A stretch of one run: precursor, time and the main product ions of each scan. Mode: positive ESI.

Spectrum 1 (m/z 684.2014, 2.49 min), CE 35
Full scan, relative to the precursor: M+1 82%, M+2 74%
ProductMz	73.9528	91.0580	108.9256	114.0738	149.0451	167.0555	167.9891	225.0430	239.0953	242.2307	285.0089	359.0291	485.3201	660.3287
RA	21	96	22	31	24	32	24	49	48	25	26	100	29	26

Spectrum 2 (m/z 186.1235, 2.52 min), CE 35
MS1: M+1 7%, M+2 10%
ProductMz	55.9983	63.9953	81.0706	102.0659	121.9666	123.1172	140.1185	144.9827	151.0755	186.1239
RA	1	1	1	1	2	1	1	1	1	100

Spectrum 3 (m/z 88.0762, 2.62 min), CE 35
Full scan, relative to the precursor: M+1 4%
ProductMz	58.0659	70.0658	88.0762
RA	1	19	100

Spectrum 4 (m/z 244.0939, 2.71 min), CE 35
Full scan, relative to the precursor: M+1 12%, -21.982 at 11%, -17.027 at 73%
ProductMz	59.5348	62.6825	66.2202	71.1852	83.0861	94.3260	163.1487	226.1819
RA	65	71	75	67	75	70	95	100

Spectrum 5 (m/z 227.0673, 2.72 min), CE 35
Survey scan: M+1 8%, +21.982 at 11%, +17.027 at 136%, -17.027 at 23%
ProductMz	67.0148	71.0863	81.0704	100.0168	130.0621	186.2221	209.1287	210.1854	213.2034
RA	24	50	43	29	31	100	48	100	29

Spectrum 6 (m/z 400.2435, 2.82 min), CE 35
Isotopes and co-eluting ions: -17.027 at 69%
ProductMz	54.9109	145.0862	158.1631	193.1338	313.1769	365.2078
RA	5	11	6	100	11	10

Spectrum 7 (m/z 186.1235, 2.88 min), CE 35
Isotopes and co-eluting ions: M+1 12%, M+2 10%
ProductMz	76.9479	81.0703	121.9665	123.0807	123.1169	140.1181	151.0754	168.1017	186.1240
RA	1	1	2	1	1	2	1	1	100

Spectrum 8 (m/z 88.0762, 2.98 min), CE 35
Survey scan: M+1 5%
ProductMz	70.0658	71.0739	88.0763
RA	19	1	100

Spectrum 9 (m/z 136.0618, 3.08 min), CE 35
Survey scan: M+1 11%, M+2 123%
ProductMz	91.0547	95.0608	136.0618
RA	5	96	100

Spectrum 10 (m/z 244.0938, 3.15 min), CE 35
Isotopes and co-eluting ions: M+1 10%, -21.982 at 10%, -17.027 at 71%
ProductMz	51.9558	80.0251	210.0414	226.1798
RA	40	41	49	100

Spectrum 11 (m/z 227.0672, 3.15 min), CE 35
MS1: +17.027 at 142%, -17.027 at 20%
ProductMz	90.9147	122.8404	123.0813	158.9210	184.2105	186.1842	186.2216	209.1295	210.1863
RA	27	29	25	25	27	30	67	40	100

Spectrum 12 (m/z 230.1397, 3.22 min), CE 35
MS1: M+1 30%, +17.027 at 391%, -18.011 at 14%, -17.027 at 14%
ProductMz	61.0895	94.8699	124.0873	148.0864	189.1149	230.1405
RA	3	4	5	5	4	100

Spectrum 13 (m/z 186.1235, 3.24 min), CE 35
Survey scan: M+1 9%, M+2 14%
ProductMz	60.0563	67.0547	81.0704	105.0700	121.9663	123.1168	140.1181	186.1239
RA	1	1	2	1	3	1	2	100

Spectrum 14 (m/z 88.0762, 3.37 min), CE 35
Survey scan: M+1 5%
ProductMz	70.0658	88.0762
RA	17	100

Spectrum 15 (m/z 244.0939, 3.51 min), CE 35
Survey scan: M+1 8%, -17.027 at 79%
ProductMz	102.1276	126.8930	210.0421	216.1389	226.1805
RA	52	52	88	75	100

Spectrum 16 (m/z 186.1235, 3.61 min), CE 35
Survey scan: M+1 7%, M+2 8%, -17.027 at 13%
ProductMz	51.0811	81.0704	85.0649	87.0645	121.9664	123.1171	140.1183	144.9820	168.1029	170.1181	186.1239
RA	1	2	1	1	2	1	2	1	1	2	100

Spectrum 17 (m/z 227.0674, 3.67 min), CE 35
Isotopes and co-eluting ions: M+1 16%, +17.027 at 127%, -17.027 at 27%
ProductMz	55.9303	81.0703	95.0865	136.1302	186.2227	210.0418	210.1855
RA	25	28	34	30	59	28	100

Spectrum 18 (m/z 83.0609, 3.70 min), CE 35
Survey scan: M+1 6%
ProductMz	77.5517	83.0610
RA	9	100

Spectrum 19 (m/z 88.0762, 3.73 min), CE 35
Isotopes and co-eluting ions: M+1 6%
ProductMz	70.0658	88.0763
RA	18	100

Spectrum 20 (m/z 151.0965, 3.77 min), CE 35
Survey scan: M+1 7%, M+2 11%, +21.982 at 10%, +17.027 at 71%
ProductMz	79.1042	89.0604	102.0591	107.0709	110.0355	110.0715	151.0976
RA	7	100	8	10	42	8	18

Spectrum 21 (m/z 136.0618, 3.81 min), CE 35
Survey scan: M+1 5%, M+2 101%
ProductMz	91.0545	95.0609	114.1224	136.0619
RA	2	81	2	100

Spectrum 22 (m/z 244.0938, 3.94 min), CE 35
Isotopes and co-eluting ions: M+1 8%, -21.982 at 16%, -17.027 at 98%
ProductMz	109.8625	173.1338	180.1754	210.0424
RA	92	85	97	100

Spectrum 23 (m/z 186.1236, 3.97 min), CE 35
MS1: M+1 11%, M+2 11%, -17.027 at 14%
ProductMz	81.0234	81.0704	121.9664	123.0801	132.0831	135.8994	140.1182	151.0756	170.1173	186.1240
RA	1	2	3	1	1	1	1	2	2	100

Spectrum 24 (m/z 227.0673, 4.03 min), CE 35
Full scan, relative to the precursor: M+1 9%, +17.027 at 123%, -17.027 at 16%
ProductMz	71.0864	81.0706	95.0863	186.2217	209.1295	210.1859
RA	32	59	32	73	55	100

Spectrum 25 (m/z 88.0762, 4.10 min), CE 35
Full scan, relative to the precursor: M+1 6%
ProductMz	70.0658	71.0737	88.0762
RA	18	1	100

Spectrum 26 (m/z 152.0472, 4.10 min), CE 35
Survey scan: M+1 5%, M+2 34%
ProductMz	58.0659	59.0737	111.0557	111.0671	124.0867	134.0600	134.0965	135.0555	152.0473
RA	12	10	2	1	1	2	1	1	100

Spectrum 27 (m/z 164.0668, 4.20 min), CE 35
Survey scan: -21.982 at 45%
ProductMz	72.9124	102.0225	118.0866	124.0871	125.0362	125.0713	135.0560	137.1178	140.9823	144.0691	148.0755	149.0712
RA	2	8	6	100	3	15	3	3	3	4	8	5

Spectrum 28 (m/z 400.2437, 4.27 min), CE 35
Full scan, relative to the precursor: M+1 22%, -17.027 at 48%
ProductMz	66.0418	77.0058	145.0871	193.1338	203.9490	295.1654	297.9612	313.1772	357.6636	365.2082
RA	4	5	6	100	6	8	5	11	5	6

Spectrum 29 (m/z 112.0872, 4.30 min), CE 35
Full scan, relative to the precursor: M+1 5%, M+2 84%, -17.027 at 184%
ProductMz	95.0609	112.0872
RA	100	3

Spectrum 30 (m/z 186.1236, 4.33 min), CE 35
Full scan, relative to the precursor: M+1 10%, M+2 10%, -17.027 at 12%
ProductMz	62.0108	67.0550	81.0704	106.1255	121.9665	123.0808	123.1178	124.1121	133.1013	140.1186	144.9820	151.0755	170.1172	186.1239
RA	1	1	1	1	2	1	1	1	1	1	1	1	1	100

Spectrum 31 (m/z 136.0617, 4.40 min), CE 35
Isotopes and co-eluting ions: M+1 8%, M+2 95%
ProductMz	91.0548	95.0608	136.0618
RA	4	100	83

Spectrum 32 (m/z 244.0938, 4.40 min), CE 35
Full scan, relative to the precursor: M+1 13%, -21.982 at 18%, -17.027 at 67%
ProductMz	56.1505	105.4398	116.4998	123.3543	131.0856	226.1821
RA	61	60	61	63	71	100

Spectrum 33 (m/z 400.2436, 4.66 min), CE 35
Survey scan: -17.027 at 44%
ProductMz	124.9378	145.0863	173.0809	193.1335	224.8338	226.2773	295.1638	295.7433
RA	5	10	6	100	5	6	7	5

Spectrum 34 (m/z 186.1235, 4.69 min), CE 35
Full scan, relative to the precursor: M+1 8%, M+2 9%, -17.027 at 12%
ProductMz	81.0703	110.0120	121.9666	123.0809	123.1176	124.1123	140.1184	151.0758	151.1118	168.1023	170.1171	186.1240
RA	1	1	2	1	1	1	2	1	1	1	1	100

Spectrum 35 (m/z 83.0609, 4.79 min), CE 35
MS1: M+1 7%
ProductMz	67.9949	83.0610
RA	7	100

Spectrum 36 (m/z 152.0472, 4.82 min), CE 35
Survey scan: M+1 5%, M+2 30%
ProductMz	58.0659	59.0737	111.0557	134.0601	134.0965	135.0555	152.0474
RA	11	8	1	2	1	1	100

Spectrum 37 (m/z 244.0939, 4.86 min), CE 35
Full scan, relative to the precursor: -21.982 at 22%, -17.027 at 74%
ProductMz	70.9348	121.1015	210.0422	220.2645
RA	62	100	91	81

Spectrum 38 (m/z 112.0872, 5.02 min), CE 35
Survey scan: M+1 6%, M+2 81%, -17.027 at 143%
ProductMz	95.0608	112.0874
RA	100	3

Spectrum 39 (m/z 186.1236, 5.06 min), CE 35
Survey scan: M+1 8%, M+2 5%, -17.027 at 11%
ProductMz	52.9153	62.0425	81.0703	121.9666	123.0807	123.1166	124.1120	140.1184	151.0756	170.1174	186.1239
RA	1	1	1	1	1	1	1	1	1	1	100

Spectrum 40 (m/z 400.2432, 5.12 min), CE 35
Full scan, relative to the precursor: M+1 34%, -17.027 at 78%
ProductMz	53.0206	64.0554	76.0751	82.0164	145.0860	193.1335	305.3191	313.1759	313.7167
RA	7	7	6	7	14	100	8	15	8

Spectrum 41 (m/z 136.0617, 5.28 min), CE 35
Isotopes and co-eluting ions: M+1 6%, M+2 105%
ProductMz	95.0609	136.0620
RA	100	82

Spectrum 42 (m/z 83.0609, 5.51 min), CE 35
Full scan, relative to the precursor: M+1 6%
ProductMz	83.0610
RA	100

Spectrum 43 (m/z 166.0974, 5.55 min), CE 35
ProductMz	60.9533	84.0115	102.0225	118.0864	120.0330	124.0872	125.0386	125.0716	146.0285	148.0756	149.0711	155.1101	166.0966
RA	3	5	13	7	8	100	4	15	4	8	4	4	28

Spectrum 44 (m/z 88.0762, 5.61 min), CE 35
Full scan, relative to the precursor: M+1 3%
ProductMz	70.0658	71.0736	88.0762
RA	18	1	100

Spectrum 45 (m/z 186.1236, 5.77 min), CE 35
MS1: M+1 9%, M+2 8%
ProductMz	81.0704	121.9663	140.1183	144.9822	168.1020	170.1177	186.1240
RA	1	2	2	1	1	2	100

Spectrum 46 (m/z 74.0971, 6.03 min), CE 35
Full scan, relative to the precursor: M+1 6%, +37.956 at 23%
ProductMz	57.0706	74.0971
RA	1	100

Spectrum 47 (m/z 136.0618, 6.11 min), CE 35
ProductMz	91.0549	95.0608	136.0618
RA	4	100	77

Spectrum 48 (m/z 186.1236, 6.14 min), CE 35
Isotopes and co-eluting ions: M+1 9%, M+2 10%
ProductMz	66.9505	67.0549	81.0705	85.0656	104.9682	121.9659	123.0810	123.1172	124.1136	140.1181	144.9824	151.0753	170.1171	186.1240
RA	1	1	1	1	1	2	1	1	1	1	1	1	1	100

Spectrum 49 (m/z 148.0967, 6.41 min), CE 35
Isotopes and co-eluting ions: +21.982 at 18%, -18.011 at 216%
ProductMz	60.0817	76.0669	88.0765	130.0865	130.1731	148.0971
RA	10	11	20	13	10	100

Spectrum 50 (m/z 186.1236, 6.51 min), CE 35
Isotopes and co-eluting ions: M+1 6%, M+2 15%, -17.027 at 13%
ProductMz	67.0550	81.0706	83.9829	121.9669	140.1183	144.9818	151.0756	160.9759	170.1173	186.1239
RA	1	1	1	3	1	1	1	1	1	100

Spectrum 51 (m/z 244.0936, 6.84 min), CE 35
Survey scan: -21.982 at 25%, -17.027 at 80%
ProductMz	50.7734	56.5116	59.6843	61.7926	69.1932	70.5499	99.1440	107.0861	115.9144	141.7304
RA	61	73	77	61	66	66	82	100	86	70

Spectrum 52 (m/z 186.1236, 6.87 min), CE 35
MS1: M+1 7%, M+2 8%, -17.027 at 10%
ProductMz	81.0705	82.0661	86.1062	121.9662	123.0809	140.1182	144.9835	151.0753	168.1024	186.1240
RA	2	1	1	1	2	1	1	1	1	100

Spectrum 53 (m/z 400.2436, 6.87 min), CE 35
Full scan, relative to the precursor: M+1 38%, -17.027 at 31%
ProductMz	145.0863	193.1337	295.1654	313.1762	365.2046	371.2264
RA	14	100	10	9	9	7

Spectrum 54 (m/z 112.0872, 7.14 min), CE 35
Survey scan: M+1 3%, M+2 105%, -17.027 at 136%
ProductMz	95.0609	112.0874
RA	100	4

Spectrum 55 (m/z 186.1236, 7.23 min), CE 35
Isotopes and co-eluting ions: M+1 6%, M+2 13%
ProductMz	67.0550	81.0706	100.9366	121.9663	122.0963	123.0812	123.1166	140.1180	144.9828	151.0756	170.1174	186.1241
RA	1	1	1	4	1	1	2	2	1	1	1	100

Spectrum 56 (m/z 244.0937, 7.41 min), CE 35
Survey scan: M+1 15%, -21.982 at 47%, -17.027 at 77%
ProductMz	91.8738	105.8943	119.9444	152.0059	219.8259	226.1816	232.8244
RA	63	69	61	82	67	100	80

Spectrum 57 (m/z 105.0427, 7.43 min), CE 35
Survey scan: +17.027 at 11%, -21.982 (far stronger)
ProductMz	64.0167	82.0167	87.0559	89.0213	89.1146
RA	11	8	100	8	7

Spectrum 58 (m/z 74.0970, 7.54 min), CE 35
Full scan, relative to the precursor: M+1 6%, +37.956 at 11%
ProductMz	57.0707	74.0971
RA	1	100

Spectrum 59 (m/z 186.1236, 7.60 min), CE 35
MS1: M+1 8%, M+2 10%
ProductMz	81.0706	104.1154	121.9666	122.0961	123.1171	133.1015	140.1176	144.9823	151.0755	186.1240
RA	2	1	3	1	2	1	1	2	2	100

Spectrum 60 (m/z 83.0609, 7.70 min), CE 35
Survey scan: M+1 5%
ProductMz	55.2955	83.0610
RA	4	100

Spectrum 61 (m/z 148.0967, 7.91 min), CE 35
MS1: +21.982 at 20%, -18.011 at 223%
ProductMz	84.0454	88.0761	102.0563	107.0609	130.0878	148.0971
RA	17	26	15	27	15	100

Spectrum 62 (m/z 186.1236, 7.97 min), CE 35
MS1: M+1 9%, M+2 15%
ProductMz	71.0493	81.0702	121.9659	123.1175	124.1122	144.9813	151.0754	170.1178	186.1240
RA	1	2	4	1	1	1	1	1	100

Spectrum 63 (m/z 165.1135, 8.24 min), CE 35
ProductMz	83.0610	100.0249	101.0256	102.0223	104.0714	107.0607	118.0354	119.0366	123.0409	124.0416	124.0869	148.0759	148.0868	165.1143
RA	34	29	100	15	15	62	13	42	12	32	94	18	89	79

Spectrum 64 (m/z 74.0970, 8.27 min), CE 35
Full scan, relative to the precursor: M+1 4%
ProductMz	57.0706	74.0971
RA	1	100

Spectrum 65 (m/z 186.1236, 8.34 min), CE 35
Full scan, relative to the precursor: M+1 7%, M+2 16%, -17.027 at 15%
ProductMz	81.0704	105.9120	121.9669	123.0807	123.1174	140.1085	140.1185	144.9822	151.0756	169.0869	170.1175	186.1241
RA	2	1	4	1	2	1	1	1	2	1	1	100

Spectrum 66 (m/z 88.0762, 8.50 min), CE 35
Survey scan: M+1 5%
ProductMz	70.0658	88.0762
RA	17	100

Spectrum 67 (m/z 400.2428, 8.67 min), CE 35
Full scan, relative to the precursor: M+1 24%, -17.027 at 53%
ProductMz	95.8991	145.0863	153.1318	186.8079	193.1339	224.0281	282.1907	313.1768
RA	8	12	8	8	100	8	9	14

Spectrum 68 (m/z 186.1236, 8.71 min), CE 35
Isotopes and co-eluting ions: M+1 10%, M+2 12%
ProductMz	81.0705	105.0703	121.9665	123.1172	140.1186	151.0758	186.1241
RA	1	1	3	3	2	1	100

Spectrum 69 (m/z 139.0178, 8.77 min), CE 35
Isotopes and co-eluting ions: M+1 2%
ProductMz	56.9656	57.9604	95.0247	95.0865	98.0965	113.9331	117.0457	121.0401
RA	100	13	48	15	29	15	16	48

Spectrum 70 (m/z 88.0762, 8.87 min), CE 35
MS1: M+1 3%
ProductMz	70.0658	88.0763
RA	16	100

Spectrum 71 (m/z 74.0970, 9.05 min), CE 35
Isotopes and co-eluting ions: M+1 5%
ProductMz	57.0706	74.0971
RA	1	100

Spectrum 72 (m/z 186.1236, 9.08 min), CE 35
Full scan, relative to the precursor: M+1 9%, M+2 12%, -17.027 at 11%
ProductMz	73.9135	121.9666	123.1171	140.1188	144.9823	151.0758	174.1803	175.0898	181.2013	186.1241
RA	1	5	1	1	2	1	1	1	1	100

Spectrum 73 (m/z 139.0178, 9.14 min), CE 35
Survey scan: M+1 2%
ProductMz	56.9656	95.0246	98.0972	111.0921	121.0401	129.0972
RA	100	54	27	24	47	18

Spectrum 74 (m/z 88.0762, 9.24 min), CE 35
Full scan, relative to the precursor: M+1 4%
ProductMz	70.0658	71.0738	88.0763
RA	18	1	100

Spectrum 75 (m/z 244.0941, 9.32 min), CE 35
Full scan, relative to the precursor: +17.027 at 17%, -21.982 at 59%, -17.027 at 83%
ProductMz	53.9719	59.9647	123.9014	125.1687	226.1826
RA	67	64	87	76	100

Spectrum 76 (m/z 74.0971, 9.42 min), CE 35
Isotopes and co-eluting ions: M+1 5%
ProductMz	57.0707	74.0971
RA	1	100

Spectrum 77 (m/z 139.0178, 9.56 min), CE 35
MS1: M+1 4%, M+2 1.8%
ProductMz	56.9657	95.0245	98.0975	111.0559	121.0402	133.8918
RA	100	41	23	20	53	19

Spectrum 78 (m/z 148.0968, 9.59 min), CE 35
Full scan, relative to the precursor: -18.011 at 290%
ProductMz	107.0614	123.9651	127.0100	138.8488	148.0973
RA	21	20	13	13	100

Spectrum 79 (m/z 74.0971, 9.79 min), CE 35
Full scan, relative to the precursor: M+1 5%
ProductMz	57.0706	74.0971
RA	1	100

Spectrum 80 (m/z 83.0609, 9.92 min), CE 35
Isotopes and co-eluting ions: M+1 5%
ProductMz	76.4890	83.0610
RA	4	100

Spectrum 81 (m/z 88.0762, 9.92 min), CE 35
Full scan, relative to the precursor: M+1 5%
ProductMz	70.0658	88.0762
RA	19	100

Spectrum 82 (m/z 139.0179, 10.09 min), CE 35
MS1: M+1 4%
ProductMz	56.9655	95.0247	97.0654	121.0402
RA	100	53	20	31

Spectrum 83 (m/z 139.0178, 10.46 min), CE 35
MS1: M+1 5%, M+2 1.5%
ProductMz	56.9656	91.1199	95.0246	97.0656	98.0970	111.0555	121.0404	129.9591
RA	100	14	28	18	18	16	45	15

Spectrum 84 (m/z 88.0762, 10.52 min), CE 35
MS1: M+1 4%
ProductMz	70.0659	88.0763
RA	17	100

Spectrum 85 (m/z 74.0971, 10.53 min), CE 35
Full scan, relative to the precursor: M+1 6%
ProductMz	74.0609	74.0971
RA	2	100

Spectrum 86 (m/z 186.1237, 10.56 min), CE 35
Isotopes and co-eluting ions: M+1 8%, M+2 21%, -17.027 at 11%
ProductMz	81.0705	121.9668	123.0808	123.1173	140.1180	151.0271	151.0755	168.1023	186.1243
RA	2	2	2	2	2	1	1	1	100

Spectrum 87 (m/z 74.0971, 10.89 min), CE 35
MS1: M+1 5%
ProductMz	57.0706	74.0971
RA	1	100

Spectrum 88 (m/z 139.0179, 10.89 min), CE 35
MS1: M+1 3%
ProductMz	56.9656	58.0503	88.0086	95.0247	97.9924	98.0970	126.1249
RA	100	15	15	39	17	29	17

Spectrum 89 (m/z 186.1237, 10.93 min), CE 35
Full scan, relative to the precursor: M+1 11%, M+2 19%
ProductMz	81.0707	121.9667	123.1174	140.1180	144.9818	151.0764	153.9548	165.1118	186.1244
RA	3	2	2	1	2	2	1	1	100

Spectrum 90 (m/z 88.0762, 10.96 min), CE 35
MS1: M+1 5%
ProductMz	58.0659	70.0659	88.0763
RA	1	18	100

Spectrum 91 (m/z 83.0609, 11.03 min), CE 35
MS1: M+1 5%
ProductMz	79.2220	83.0610
RA	3	100

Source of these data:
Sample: blank injection
MassIVE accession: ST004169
